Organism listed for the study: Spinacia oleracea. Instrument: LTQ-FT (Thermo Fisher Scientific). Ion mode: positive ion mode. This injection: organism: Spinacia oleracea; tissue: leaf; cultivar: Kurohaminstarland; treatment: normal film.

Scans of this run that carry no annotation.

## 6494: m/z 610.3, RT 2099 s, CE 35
strong (>30%): 397.2 448.2 449.3
medium (5-30%): 195.1 236.2 365.2 368.2 398.3 436.1 577.2 578.2
weak (<5%): 174.1 224.2 366.3 369.2 434.2 437.2 592.2

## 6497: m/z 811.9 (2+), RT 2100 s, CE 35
strong (>30%): 680.2 680.9 736.7 737.5
medium (5-30%): 666.2 667.0 722.7 723.3 728.0 788.2 789.0 793.6 1066.4 1164.4 1165.4 1166.4 1222.5 1223.5

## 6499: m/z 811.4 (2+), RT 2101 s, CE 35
strong (>30%): 680.5 736.6
medium (5-30%): 666.1 666.9 679.8 722.6 728.2 737.4 788.0 793.2 1065.4 1066.4 1164.5 1165.5 1221.5 1222.5
weak (<5%): 788.9 994.4

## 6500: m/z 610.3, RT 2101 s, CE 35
strong (>30%): 397.2 448.2
medium (5-30%): 195.1 236.1 365.2 368.2 398.3 436.2 449.2 577.2 578.2
weak (<5%): 224.2 348.3 366.3 369.2 434.1 437.2 592.3

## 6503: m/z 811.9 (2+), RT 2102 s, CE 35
strong (>30%): 666.4 680.2 681.0 736.7 737.4
medium (5-30%): 723.0 728.1 788.2 788.8 793.6 1065.4 1066.3 1164.5 1165.5 1166.4 1221.7 1222.6 1223.5

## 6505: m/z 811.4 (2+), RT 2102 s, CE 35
strong (>30%): 680.0 736.6
medium (5-30%): 666.1 680.8 722.6 737.4 787.8 788.5 793.0 1065.5 1066.5 1164.4 1165.5 1221.5 1222.6
weak (<5%): 667.0 728.0 994.4

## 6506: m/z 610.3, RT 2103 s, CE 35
strong (>30%): 397.2 448.2
medium (5-30%): 195.1 236.2 365.2 366.2 368.2 398.3 436.1 449.3 577.1 578.2
weak (<5%): 174.1 224.2 348.3 434.1 591.2 592.2

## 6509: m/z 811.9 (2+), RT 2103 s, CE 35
strong (>30%): 680.2 680.8 736.7 737.5
medium (5-30%): 666.2 666.9 681.4 722.7 723.5 727.9 788.6 794.1 1066.4 1164.4 1165.5 1166.4 1222.5 1223.5

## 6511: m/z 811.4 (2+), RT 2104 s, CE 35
strong (>30%): 679.7 680.5 736.3 737.0
medium (5-30%): 666.1 666.9 722.7 727.6 787.7 788.5 793.6 994.4 1065.4 1066.4 1164.4 1165.4 1221.4 1222.5

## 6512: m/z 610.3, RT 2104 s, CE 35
strong (>30%): 397.2 448.2
medium (5-30%): 195.1 236.1 365.2 366.3 368.1 398.2 436.0 449.2 577.2 578.2
weak (<5%): 174.1 348.3 404.1 434.2 591.2 592.2

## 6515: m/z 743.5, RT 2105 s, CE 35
strong (>30%): 571.4 607.4 646.6 655.8 693.6 727.2
medium (5-30%): 404.9 608.1 609.3 647.4 684.6 687.5 694.4 707.2 713.6 725.3 728.0 729.2

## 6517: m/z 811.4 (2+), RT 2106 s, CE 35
strong (>30%): 679.7 680.5 736.6
medium (5-30%): 666.1 722.7 723.4 727.6 737.4 788.1 793.2 1065.3 1066.4 1164.4 1165.4 1166.5 1221.5 1222.5
weak (<5%): 728.3

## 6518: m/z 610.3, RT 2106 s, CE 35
strong (>30%): 397.2 448.2
medium (5-30%): 195.1 236.1 365.3 366.4 368.1 398.2 436.2 449.2 577.2 578.3
weak (<5%): 174.1 224.3 336.2 434.2 591.2 592.2

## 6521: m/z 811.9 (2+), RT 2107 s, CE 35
strong (>30%): 680.2 736.7 737.3
medium (5-30%): 666.2 666.9 680.8 681.5 722.7 723.5 728.1 738.0 788.6 794.2 1164.5 1165.4 1166.4 1222.5 1223.5

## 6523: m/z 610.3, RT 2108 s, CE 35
strong (>30%): 397.2 448.2
medium (5-30%): 195.2 236.2 365.2 368.1 398.2 436.2 449.2 577.2 578.2
weak (<5%): 174.1 224.2 366.2 369.4 434.2 591.2 592.2

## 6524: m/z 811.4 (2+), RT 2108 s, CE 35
strong (>30%): 680.4 736.6
medium (5-30%): 666.1 679.8 722.6 727.6 737.5 788.1 792.9 793.6 1065.4 1066.5 1164.4 1165.5 1221.5 1222.5
weak (<5%): 728.6 994.4

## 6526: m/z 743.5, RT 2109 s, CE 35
strong (>30%): 571.4 607.1 655.9 693.4
medium (5-30%): 311.4 404.4 497.6 608.3 609.3 610.4 636.2 684.5 685.8 706.2 722.9 725.3 726.5 727.8

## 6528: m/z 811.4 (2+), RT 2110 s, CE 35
strong (>30%): 666.1 680.0 736.2 737.0
medium (5-30%): 680.9 722.6 723.3 727.9 788.1 793.1 794.0 1065.4 1066.3 1164.4 1165.5 1166.5 1221.4 1222.5

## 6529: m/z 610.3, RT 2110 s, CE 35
strong (>30%): 397.2 448.2
medium (5-30%): 195.1 236.3 365.2 368.2 398.2 436.1 449.3 577.2 578.3
weak (<5%): 174.2 224.2 366.3 369.2 434.2 437.2 592.2

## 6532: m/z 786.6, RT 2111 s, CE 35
strong (>30%): 343.3 502.2 506.5 524.0
medium (5-30%): 221.1 335.9 359.0 553.8 611.2 740.1 745.4

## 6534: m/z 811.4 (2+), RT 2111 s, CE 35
strong (>30%): 680.3 736.6
medium (5-30%): 665.8 666.4 679.7 681.0 722.7 727.6 737.4 788.2 793.4 994.4 1065.4 1066.4 1164.5 1165.5 1221.4 1222.5

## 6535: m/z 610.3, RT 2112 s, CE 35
strong (>30%): 397.2 448.2
medium (5-30%): 195.1 236.3 365.2 368.1 398.2 436.1 449.2 577.2 578.3
weak (<5%): 174.2 224.2 366.2 413.3 434.3 437.2 592.2

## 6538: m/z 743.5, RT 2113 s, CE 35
strong (>30%): 571.4 607.4 655.8 693.4
medium (5-30%): 395.1 608.3 610.2 626.2 646.6 647.2 649.5 656.7 678.2 680.4 684.5 694.3 723.4 724.5

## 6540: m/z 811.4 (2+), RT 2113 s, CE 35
strong (>30%): 680.1 736.5
medium (5-30%): 666.1 666.9 680.9 722.6 737.5 788.1 794.0 1065.4 1066.4 1164.4 1165.5 1221.5 1222.5
weak (<5%): 723.5 792.9 1166.4

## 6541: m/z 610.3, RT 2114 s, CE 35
strong (>30%): 397.2 448.2
medium (5-30%): 195.1 236.2 365.2 368.2 398.2 436.1 449.2 577.2 578.3
weak (<5%): 174.1 224.3 366.3 434.2 437.3 591.3 592.2

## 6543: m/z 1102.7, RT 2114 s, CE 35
strong (>30%): 648.3 665.2 666.3 1084.6
medium (5-30%): 339.3 485.3 486.3 487.3 607.4 608.4 647.2 746.1 892.3 893.3 989.1 1043.7 1044.5 1083.8

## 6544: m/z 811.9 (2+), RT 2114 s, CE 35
strong (>30%): 680.2 681.0 723.0 736.7 737.5
medium (5-30%): 666.2 667.0 724.1 788.6 794.1 1066.3 1067.4 1164.5 1165.5 1166.4 1221.5 1222.5 1223.4

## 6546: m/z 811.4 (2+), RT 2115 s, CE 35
strong (>30%): 680.1 736.6
medium (5-30%): 665.8 666.5 680.9 722.6 737.4 788.0 793.5 994.3 1065.3 1066.4 1164.5 1165.4 1221.5 1222.5
weak (<5%): 308.3 727.7

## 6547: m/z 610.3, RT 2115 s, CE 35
strong (>30%): 397.2 398.3 448.2
medium (5-30%): 195.1 236.2 365.2 366.2 368.1 436.1 449.2 577.2 578.3
weak (<5%): 174.2 224.2 336.1 369.3 437.3 592.3

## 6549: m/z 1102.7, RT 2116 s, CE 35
strong (>30%): 665.2 666.2 1084.5
medium (5-30%): 339.3 485.3 486.3 487.3 607.2 608.4 632.3 647.2 648.3 892.4 893.4 1043.3 1044.3 1083.5
weak (<5%): 514.2

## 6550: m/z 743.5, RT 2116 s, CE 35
strong (>30%): 571.4 607.3 608.3 655.6 656.6 684.4
medium (5-30%): 407.5 606.3 609.3 646.7 680.1 687.8 688.8 693.1 694.0 723.8 725.1 727.8

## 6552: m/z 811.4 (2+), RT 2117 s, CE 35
strong (>30%): 680.0 736.6
medium (5-30%): 665.7 666.5 680.9 722.3 723.1 727.7 737.4 787.7 788.5 793.1 1065.4 1066.4 1164.5 1165.5 1221.5 1222.5

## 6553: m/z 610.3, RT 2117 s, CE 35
strong (>30%): 397.2 448.1
medium (5-30%): 195.1 236.2 365.2 368.1 398.2 436.1 449.3 577.2 578.3
weak (<5%): 174.2 224.2 366.3 369.3 434.2 437.2 591.3

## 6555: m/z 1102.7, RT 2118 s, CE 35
strong (>30%): 665.2 666.2 1044.4 1084.3
medium (5-30%): 339.2 391.2 485.2 486.2 487.2 504.2 607.4 608.3 647.2 648.3 892.4 893.5 989.5 1043.6

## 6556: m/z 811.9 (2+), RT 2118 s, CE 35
strong (>30%): 680.1 681.0 723.1 736.7 737.4
medium (5-30%): 666.2 666.9 728.5 788.6 793.6 1065.5 1066.4 1067.4 1164.5 1165.6 1166.5 1222.5 1223.5

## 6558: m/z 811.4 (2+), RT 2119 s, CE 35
strong (>30%): 680.0 736.5
medium (5-30%): 666.1 681.0 722.3 723.0 727.6 737.4 788.0 789.0 793.4 1065.4 1066.5 1164.4 1165.5 1166.5 1221.5 1222.6

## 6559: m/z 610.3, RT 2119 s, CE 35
strong (>30%): 397.2 448.2
medium (5-30%): 195.1 236.1 365.2 368.1 398.2 436.1 449.2 577.1 578.3
weak (<5%): 174.1 192.2 224.1 366.2 434.2 591.3 592.3

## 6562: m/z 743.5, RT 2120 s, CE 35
strong (>30%): 571.5 607.3 646.8 655.9 693.3
medium (5-30%): 311.2 335.5 608.4 609.3 656.8 662.0 666.3 679.8 684.2 687.8 694.1 725.0 727.9

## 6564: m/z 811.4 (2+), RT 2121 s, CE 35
strong (>30%): 679.8 680.5 736.5
medium (5-30%): 666.1 722.6 737.5 788.1 793.1 1065.3 1066.4 1164.5 1165.5 1221.4 1222.5
weak (<5%): 667.0 723.5 727.9 994.4

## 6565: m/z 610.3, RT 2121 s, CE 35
strong (>30%): 397.2 448.1
medium (5-30%): 195.1 236.2 365.2 366.3 368.1 398.2 436.1 449.2 577.2 578.2
weak (<5%): 174.1 224.2 336.1 434.2 437.2 592.2

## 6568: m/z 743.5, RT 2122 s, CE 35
strong (>30%): 571.4 607.3 655.8 693.5 727.8
medium (5-30%): 245.1 606.6 608.2 646.2 646.9 647.8 656.6 665.7 679.7 684.3 687.4 694.7 724.9

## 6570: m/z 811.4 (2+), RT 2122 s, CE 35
strong (>30%): 679.7 680.5 736.2 736.9
medium (5-30%): 666.1 722.6 727.9 788.1 793.1 793.9 994.4 1065.4 1066.4 1164.4 1165.5 1166.6 1221.4 1222.5

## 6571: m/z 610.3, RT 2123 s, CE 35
strong (>30%): 397.2 448.2
medium (5-30%): 195.1 236.2 365.2 368.2 398.3 436.1 449.2 577.3 578.3
weak (<5%): 174.2 224.2 366.2 369.3 434.1 437.2 592.2

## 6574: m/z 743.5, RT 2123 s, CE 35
strong (>30%): 571.4 607.3 655.9 693.6
medium (5-30%): 479.5 606.3 608.1 609.4 646.2 647.2 656.9 678.7 680.0 684.3 694.4 725.3 728.5
weak (<5%): 261.4

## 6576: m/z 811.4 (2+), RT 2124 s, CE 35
strong (>30%): 680.0 736.6
medium (5-30%): 666.1 680.9 722.3 723.0 737.4 788.0 793.2 1065.4 1066.4 1164.4 1165.4 1221.5 1222.5
weak (<5%): 727.6 994.3 1166.4

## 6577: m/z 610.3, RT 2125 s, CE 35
strong (>30%): 397.2 448.2
medium (5-30%): 195.1 236.2 365.2 368.1 398.3 436.1 449.2 577.2 578.2
weak (<5%): 174.2 336.2 348.3 366.2 434.2 437.2 592.3

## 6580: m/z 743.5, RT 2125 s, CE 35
strong (>30%): 571.5 607.3 693.6
medium (5-30%): 246.5 311.5 335.3 395.2 608.4 609.5 646.6 656.4 680.0 681.0 684.9
weak (<5%): 479.4 503.7 690.6 727.4

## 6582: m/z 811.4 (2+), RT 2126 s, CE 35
strong (>30%): 679.7 680.5 736.6
medium (5-30%): 666.0 722.6 727.7 737.5 788.0 793.1 1065.3 1164.4 1165.5 1221.4 1222.4
weak (<5%): 308.2 793.8 994.4 1066.4

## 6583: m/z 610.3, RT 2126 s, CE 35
strong (>30%): 397.2 448.2
medium (5-30%): 195.1 236.2 365.2 368.2 398.3 436.1 449.2 577.2 578.3
weak (<5%): 174.1 192.2 224.2 366.3 369.2 437.2 592.2

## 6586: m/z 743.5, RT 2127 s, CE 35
strong (>30%): 571.5 607.2 655.9 693.5
medium (5-30%): 317.1 395.3 497.6 608.2 609.4 611.4 646.5 678.8 680.0 722.5 724.9 725.6 727.8
weak (<5%): 589.5

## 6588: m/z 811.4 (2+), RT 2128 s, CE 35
strong (>30%): 680.0 736.5
medium (5-30%): 666.1 681.0 722.6 727.6 737.5 788.0 793.1 994.4 1065.4 1066.4 1164.5 1165.4 1166.4 1221.5 1222.5
weak (<5%): 793.9

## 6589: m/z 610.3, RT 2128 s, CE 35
strong (>30%): 397.2 448.2
medium (5-30%): 195.1 236.2 365.3 366.2 368.2 398.2 436.2 449.3 577.2 578.2
weak (<5%): 174.1 192.2 224.3 369.3 437.1 592.3

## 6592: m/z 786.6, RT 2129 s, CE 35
strong (>30%): 437.4 502.1 524.2
medium (5-30%): 263.4 321.2 447.1 506.4 508.7 603.6 624.2 681.2 735.7
weak (<5%): 301.4 673.0

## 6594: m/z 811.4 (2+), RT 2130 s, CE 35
strong (>30%): 679.7 680.4 736.6
medium (5-30%): 666.0 666.9 722.3 723.1 727.6 737.4 788.0 793.6 1065.4 1066.4 1164.5 1165.5 1166.5 1221.5 1222.5

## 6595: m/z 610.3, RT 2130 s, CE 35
strong (>30%): 397.2 448.2
medium (5-30%): 195.2 236.2 365.2 368.1 398.3 436.1 449.2 577.2 578.3
weak (<5%): 174.2 224.2 336.2 366.3 369.2 434.2 437.3

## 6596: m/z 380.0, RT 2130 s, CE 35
strong (>30%): 311.1 312.0
medium (5-30%): 309.9

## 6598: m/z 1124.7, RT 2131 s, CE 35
strong (>30%): 1065.6 1066.6
medium (5-30%): 995.5 1038.5 1067.6 1105.6 1106.5
weak (<5%): 863.4 864.5 899.6 912.6 948.7 949.6 994.4 1037.6 1062.7 1096.6 1107.5

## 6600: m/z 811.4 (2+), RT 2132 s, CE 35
strong (>30%): 680.0 736.6
medium (5-30%): 666.0 680.9 722.6 723.5 728.0 737.4 788.1 793.1 1065.4 1164.4 1165.4 1221.5 1222.5
weak (<5%): 666.9 788.9 1066.4

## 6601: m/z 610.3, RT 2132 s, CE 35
strong (>30%): 397.3 448.2
medium (5-30%): 195.1 236.1 365.2 366.2 368.2 398.3 436.1 449.2 577.2 578.3
weak (<5%): 174.2 224.2 348.2 369.3 434.3 592.2

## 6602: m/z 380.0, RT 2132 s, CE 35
strong (>30%): 311.2 312.0
medium (5-30%): 310.0
